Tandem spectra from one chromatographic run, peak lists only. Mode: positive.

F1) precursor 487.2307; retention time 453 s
142.939 : 13; 193.068 : 2; 277.015 : 2; 352.318 : 2; 365.147 : 6; 366.151 : 3; 367.280 : 7; 368.286 : 2; 383.154 : 11; 384.155 : 2; 401.165 : 10; 402.161 : 2; 407.273 : 7; 419.177 : 14; 420.180 : 3; 421.173 : 2; 424.184 : 2; 437.190 : 5; 438.192 : 2; 487.230 : 100

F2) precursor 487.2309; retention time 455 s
142.938 : 12; 239.154 : 4; 363.249 : 4; 365.143 : 21; 366.144 : 8; 367.275 : 6; 383.156 : 20; 384.161 : 4; 401.164 : 19; 402.172 : 6; 403.172 : 6; 407.276 : 5; 419.173 : 39; 420.179 : 6; 421.175 : 10; 437.189 : 12; 438.190 : 6; 442.190 : 4; 487.230 : 100

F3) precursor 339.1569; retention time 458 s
142.939 : 6; 239.234 : 4; 282.278 : 9; 296.293 : 100; 297.297 : 10; 337.322 : 6

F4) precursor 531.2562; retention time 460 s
411.301 : 14; 451.306 : 6; 531.255 : 100

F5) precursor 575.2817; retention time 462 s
151.035 : 4; 455.330 : 10; 456.330 : 3; 495.324 : 4; 575.283 : 100

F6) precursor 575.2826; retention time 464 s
455.333 : 12; 456.330 : 4; 495.326 : 3; 496.336 : 3; 572.366 : 2; 575.282 : 100

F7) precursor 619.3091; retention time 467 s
499.357 : 8; 500.363 : 3; 619.308 : 100

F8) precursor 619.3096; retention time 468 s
142.936 : 1; 239.084 : 1; 499.360 : 8; 500.359 : 2; 501.364 : 1; 539.351 : 2; 619.309 : 100

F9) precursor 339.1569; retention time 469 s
142.938 : 32; 295.310 : 27; 296.296 : 100; 322.303 : 22; 337.324 : 32

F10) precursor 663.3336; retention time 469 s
543.385 : 4; 544.388 : 2; 561.400 : 1; 563.398 : 1; 583.375 : 1; 663.336 : 100

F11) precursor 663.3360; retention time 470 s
177.110 : 1; 543.385 : 4; 544.388 : 2; 663.336 : 100

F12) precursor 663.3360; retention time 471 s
177.117 : 1; 309.131 : 1; 543.387 : 5; 544.385 : 1; 563.403 : 1; 583.375 : 1; 661.398 : 1; 663.336 : 100

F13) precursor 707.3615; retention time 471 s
587.412 : 3; 605.420 : 1; 606.429 : 2; 607.428 : 2; 608.422 : 2; 705.429 : 2; 707.361 : 100

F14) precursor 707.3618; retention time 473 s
255.222 : 1; 587.413 : 3; 588.417 : 1; 606.419 : 1; 607.416 : 2; 705.421 : 1; 707.363 : 100

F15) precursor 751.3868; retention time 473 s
177.115 : 3; 650.459 : 2; 651.440 : 4; 749.444 : 3; 751.385 : 100

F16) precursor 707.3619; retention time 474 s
177.107 : 2; 587.415 : 4; 588.416 : 2; 605.420 : 2; 606.415 : 1; 607.423 : 2; 705.413 : 2; 707.362 : 100

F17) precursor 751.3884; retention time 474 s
649.445 : 2; 651.456 : 2; 751.387 : 100

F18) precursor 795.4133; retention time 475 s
675.445 : 5; 694.482 : 4; 695.480 : 4; 795.416 : 100

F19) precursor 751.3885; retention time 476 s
750.446 : 5; 751.386 : 100; 751.476 : 12

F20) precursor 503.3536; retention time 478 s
397.171 : 11; 415.183 : 9; 433.182 : 10; 434.191 : 6; 451.206 : 7; 503.352 : 100

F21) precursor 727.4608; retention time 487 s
166.086 : 4; 727.457 : 100

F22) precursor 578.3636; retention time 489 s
144.073 : 7; 333.191 : 6; 575.366 : 4; 575.867 : 4; 578.362 : 100

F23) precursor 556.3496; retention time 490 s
133.081 : 5; 166.089 : 4; 554.353 : 4; 556.349 : 100

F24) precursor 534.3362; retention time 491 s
133.089 : 4; 333.187 : 5; 531.825 : 5; 532.326 : 4; 534.335 : 100

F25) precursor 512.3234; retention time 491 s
144.076 : 3; 333.188 : 4; 509.331 : 3; 512.322 : 100

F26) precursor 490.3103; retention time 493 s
133.084 : 2; 166.096 : 3; 333.184 : 5; 487.304 : 3; 487.356 : 3; 487.801 : 5; 490.308 : 100

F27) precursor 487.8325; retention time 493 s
133.087 : 100; 134.091 : 49; 144.076 : 54; 177.111 : 80; 333.187 : 70

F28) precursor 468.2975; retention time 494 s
177.111 : 5; 289.157 : 5; 333.190 : 4; 379.158 : 5; 383.193 : 5; 385.181 : 7; 465.296 : 6; 466.286 : 4; 468.295 : 100

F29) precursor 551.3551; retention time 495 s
469.586 : 4; 551.353 : 100

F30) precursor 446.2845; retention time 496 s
177.110 : 9; 282.276 : 16; 443.328 : 8; 443.785 : 9; 444.272 : 5; 446.284 : 100

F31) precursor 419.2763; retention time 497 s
253.184 : 5; 269.181 : 4; 271.198 : 6; 293.133 : 6; 297.277 : 16; 298.278 : 4; 315.216 : 4; 419.275 : 100

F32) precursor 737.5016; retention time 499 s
737.501 : 100

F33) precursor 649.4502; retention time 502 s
648.378 : 1; 649.449 : 100

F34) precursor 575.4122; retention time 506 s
450.242 : 4; 575.411 : 100

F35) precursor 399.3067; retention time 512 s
190.127 : 9; 283.264 : 8; 309.279 : 21; 310.288 : 7; 399.307 : 100

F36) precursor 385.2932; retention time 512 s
297.278 : 29; 298.282 : 5; 324.326 : 8; 325.327 : 3; 385.293 : 100

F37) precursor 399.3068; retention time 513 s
115.089 : 5; 309.278 : 22; 310.278 : 8; 311.287 : 7; 399.306 : 100

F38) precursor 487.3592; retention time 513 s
409.220 : 8; 427.206 : 5; 487.359 : 100

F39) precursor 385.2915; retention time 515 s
297.277 : 76; 298.282 : 17; 324.325 : 24; 325.329 : 5; 385.291 : 100

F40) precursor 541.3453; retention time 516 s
133.085 : 5; 144.077 : 9; 177.117 : 5; 340.317 : 14; 541.343 : 100

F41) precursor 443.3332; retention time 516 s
309.280 : 31; 324.325 : 5; 443.334 : 100

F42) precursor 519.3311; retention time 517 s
133.089 : 5; 213.157 : 12; 310.306 : 13; 517.370 : 16; 519.329 : 100

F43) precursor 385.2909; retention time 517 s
297.277 : 77; 298.278 : 15; 324.323 : 32; 325.328 : 10; 385.291 : 100

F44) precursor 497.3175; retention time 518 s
133.088 : 3; 144.079 : 4; 333.189 : 4; 494.811 : 5; 495.319 : 3; 495.407 : 3; 497.316 : 100

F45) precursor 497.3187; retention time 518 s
144.073 : 6; 177.109 : 7; 497.318 : 100

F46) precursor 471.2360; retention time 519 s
133.087 : 3; 142.937 : 19; 367.276 : 3; 391.279 : 7; 437.236 : 3; 471.234 : 100

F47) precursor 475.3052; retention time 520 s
133.087 : 7; 142.939 : 6; 282.279 : 16; 311.292 : 28; 312.290 : 8; 377.208 : 7; 472.241 : 13; 472.294 : 5; 472.804 : 8; 473.233 : 20; 473.341 : 22; 475.303 : 100

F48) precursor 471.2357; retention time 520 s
133.086 : 4; 142.939 : 18; 311.295 : 5; 377.219 : 3; 391.279 : 5; 392.288 : 3; 471.235 : 100

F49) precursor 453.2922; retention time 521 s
369.296 : 9; 370.296 : 11; 450.769 : 7; 453.292 : 100

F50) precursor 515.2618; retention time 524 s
142.940 : 8; 261.131 : 3; 262.135 : 2; 395.313 : 5; 396.312 : 2; 411.307 : 2; 435.301 : 2; 515.263 : 100

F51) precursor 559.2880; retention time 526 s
142.936 : 5; 439.338 : 8; 479.330 : 4; 559.286 : 100

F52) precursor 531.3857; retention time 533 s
531.387 : 100

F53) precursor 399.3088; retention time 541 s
311.294 : 39; 312.296 : 8; 399.308 : 100

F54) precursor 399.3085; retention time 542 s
311.294 : 84; 312.295 : 18; 399.308 : 100

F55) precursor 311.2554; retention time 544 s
161.100 : 17; 311.255 : 100

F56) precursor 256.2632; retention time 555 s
102.091 : 11; 158.149 : 4; 256.262 : 100

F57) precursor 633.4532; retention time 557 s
633.451 : 100

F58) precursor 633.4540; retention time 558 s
633.455 : 100

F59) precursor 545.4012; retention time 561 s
283.262 : 3; 545.400 : 100

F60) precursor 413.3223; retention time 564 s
142.941 : 2; 325.309 : 10; 326.311 : 2; 411.213 : 4; 413.322 : 100

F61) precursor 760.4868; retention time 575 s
133.087 : 5; 144.076 : 6; 166.090 : 14; 177.114 : 6; 188.103 : 8; 760.486 : 100

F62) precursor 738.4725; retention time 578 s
133.086 : 4; 144.075 : 8; 166.086 : 4; 188.101 : 4; 735.524 : 11; 736.521 : 7; 738.471 : 100

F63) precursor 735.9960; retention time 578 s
133.090 : 98; 144.074 : 100; 166.088 : 46; 177.113 : 78; 188.104 : 43; 210.114 : 40; 734.118 : 55

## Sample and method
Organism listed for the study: Homo sapiens
Instrument: maXis
Health: no asthma
Material: child mattress dust
Dataset: Mattress Dust
Tags: asthma
